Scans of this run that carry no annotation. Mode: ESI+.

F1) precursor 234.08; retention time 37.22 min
112.0741:10%; 128.9539:31%; 144.9934:100%; 179.1077:12%; 212.8217:10%; 234.0769:97%

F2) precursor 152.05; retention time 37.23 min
58.0662:16%; 59.0741:21%; 63.9528:1%; 70.0707:1%; 74.0280:1%; 75.9349:1%; 107.0860:2%; 127.8883:1%; 152.0477:100%

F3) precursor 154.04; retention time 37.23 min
58.0662:18%; 59.0739:30%; 131.9619:50%; 149.9725:100%

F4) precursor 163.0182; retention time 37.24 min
60.0218:4%; 71.0145:3%; 105.0342:26%; 107.1144:4%; 121.0080:5%; 142.0453:4%; 154.1983:4%; 163.0187:100%

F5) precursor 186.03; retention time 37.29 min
79.9396:5%; 83.0864:10%; 88.0224:87%; 98.0370:6%; 128.9540:7%; 130.9390:21%; 163.0184:88%; 181.0289:100%

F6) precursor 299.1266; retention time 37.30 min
79.0791:4%; 83.0234:4%; 130.9391:36%; 133.8198:5%; 153.0140:8%; 187.0017:100%; 243.0634:11%

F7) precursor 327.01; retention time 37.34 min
98.9850:100%; 104.9922:5%; 174.9930:42%; 251.0007:21%

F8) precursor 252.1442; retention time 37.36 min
68.0047:4%; 98.9850:62%; 104.1076:51%; 145.1293:4%; 174.9909:4%; 252.1442:100%

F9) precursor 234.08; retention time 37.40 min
88.0223:9%; 128.9537:17%; 144.9937:89%; 234.0773:100%

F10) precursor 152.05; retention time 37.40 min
58.0662:15%; 59.0739:22%; 93.0706:2%; 152.0477:100%

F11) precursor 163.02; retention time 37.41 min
59.0723:3%; 105.0342:18%; 121.0083:5%; 139.0186:9%; 163.0186:100%

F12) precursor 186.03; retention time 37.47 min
62.9893:7%; 82.9331:6%; 83.0866:7%; 88.0225:100%; 130.9388:7%; 163.0184:93%; 173.8889:7%; 181.0290:79%

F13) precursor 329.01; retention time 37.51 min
98.9850:100%; 128.0448:4%; 174.9926:28%; 176.9900:21%; 252.9993:7%

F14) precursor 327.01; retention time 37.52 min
52.0077:4%; 98.9850:100%; 103.0130:4%; 115.9923:5%; 152.8275:4%; 174.9928:49%; 251.0010:19%

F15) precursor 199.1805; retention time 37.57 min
69.0709:20%; 74.0974:100%; 83.0864:3%; 95.0617:4%; 100.0763:34%; 111.1175:26%; 199.1817:69%

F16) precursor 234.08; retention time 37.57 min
50.9342:5%; 53.0611:6%; 112.0739:12%; 128.9547:8%; 144.9937:70%; 162.9279:6%; 224.8141:6%; 234.0772:100%

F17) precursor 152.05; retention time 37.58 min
58.0662:17%; 59.0740:15%; 107.0863:3%; 117.1440:2%; 152.0477:100%

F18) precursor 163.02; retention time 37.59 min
105.0341:14%; 121.0078:4%; 139.0191:8%; 163.0184:100%

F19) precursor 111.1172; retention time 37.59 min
55.0553:27%; 69.0709:100%; 83.0498:6%; 83.0611:7%

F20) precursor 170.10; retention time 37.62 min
59.9006:2%; 72.0455:19%; 89.0718:36%; 92.0509:3%; 93.0581:3%; 112.9949:2%; 114.9622:3%; 170.0968:100%

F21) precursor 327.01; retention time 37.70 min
51.9324:4%; 58.0486:4%; 70.8938:4%; 73.0269:5%; 98.9850:100%; 126.8322:6%; 174.9930:41%; 250.9998:20%

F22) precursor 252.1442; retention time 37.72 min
51.9670:3%; 64.0238:3%; 74.9308:3%; 75.0868:3%; 79.0369:4%; 84.0924:3%; 98.9848:44%; 104.1079:42%; 252.1445:100%

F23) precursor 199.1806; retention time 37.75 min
69.0708:21%; 72.0455:2%; 74.0974:100%; 76.9713:2%; 83.0864:3%; 95.0610:5%; 100.0765:30%; 111.1176:29%; 151.1178:3%; 154.1347:4%; 199.1812:61%

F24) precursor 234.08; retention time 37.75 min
86.0871:8%; 94.9206:9%; 112.0740:35%; 128.9541:14%; 144.9931:96%; 179.1586:8%; 234.0768:100%

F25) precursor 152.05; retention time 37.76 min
58.0663:12%; 59.0741:23%; 152.0478:100%

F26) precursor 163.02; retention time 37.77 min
69.9273:4%; 105.0341:25%; 117.9254:4%; 121.0078:4%; 139.0184:5%; 163.0187:100%

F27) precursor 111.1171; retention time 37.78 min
55.0553:33%; 69.0709:100%; 83.0614:10%

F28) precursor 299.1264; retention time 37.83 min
111.8864:4%; 130.9386:42%; 153.0136:4%; 187.0018:100%; 243.0638:19%

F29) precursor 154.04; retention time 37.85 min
58.0662:38%; 58.0701:8%; 59.0740:50%; 69.0345:11%; 69.9035:9%; 73.0771:9%; 100.0730:9%; 109.1019:15%; 131.9617:70%; 149.9726:100%

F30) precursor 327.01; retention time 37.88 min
98.9849:100%; 144.9863:5%; 162.1172:5%; 174.9925:57%; 210.1638:6%; 251.0008:24%; 291.9067:6%

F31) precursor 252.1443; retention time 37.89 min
98.9849:50%; 104.1077:47%; 132.1022:9%; 148.1326:4%; 159.9706:4%; 175.0432:5%; 175.8234:5%; 252.1442:100%

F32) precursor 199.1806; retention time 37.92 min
69.0708:28%; 74.0974:100%; 95.0611:5%; 100.0765:30%; 111.1174:28%; 152.8286:3%; 180.1652:4%; 199.1812:67%

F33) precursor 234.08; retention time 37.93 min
50.0150:5%; 57.9443:5%; 112.0740:14%; 128.9540:14%; 144.9933:73%; 151.0093:6%; 154.8060:6%; 234.0770:100%

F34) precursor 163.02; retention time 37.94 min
65.9965:4%; 82.9972:3%; 105.0342:19%; 130.0422:4%; 139.0193:5%; 163.0186:100%

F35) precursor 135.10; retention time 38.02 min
54.0406:66%; 73.0657:99%; 93.0706:96%; 98.0373:69%; 107.0863:100%

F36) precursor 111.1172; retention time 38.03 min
55.0553:35%; 69.0709:100%; 83.0501:12%; 86.9828:6%

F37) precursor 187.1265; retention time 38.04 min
83.0865:16%; 88.0225:100%; 130.9388:6%; 146.1907:4%; 187.1272:78%

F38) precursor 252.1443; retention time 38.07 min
55.0368:3%; 98.9850:44%; 104.1078:41%; 252.1442:100%

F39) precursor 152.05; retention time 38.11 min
58.0663:14%; 59.0741:15%; 107.0863:3%; 152.0477:100%

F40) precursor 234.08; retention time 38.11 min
112.0741:9%; 128.9542:30%; 144.9936:77%; 179.1054:9%; 234.0769:100%

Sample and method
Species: Geodermatophilaceae_bacterium
Mass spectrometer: Q Exactive
Preparation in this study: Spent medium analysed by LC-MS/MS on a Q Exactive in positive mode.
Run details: material: spent medium; strain: URHB0062; method: Q Exactive, positive mode, LC-MS/MS; treatment: bacterial isolate incubation in plant exudates
Study: Avena isolates exudates uptake
Tags: Avena, isolates, exudates, uptake
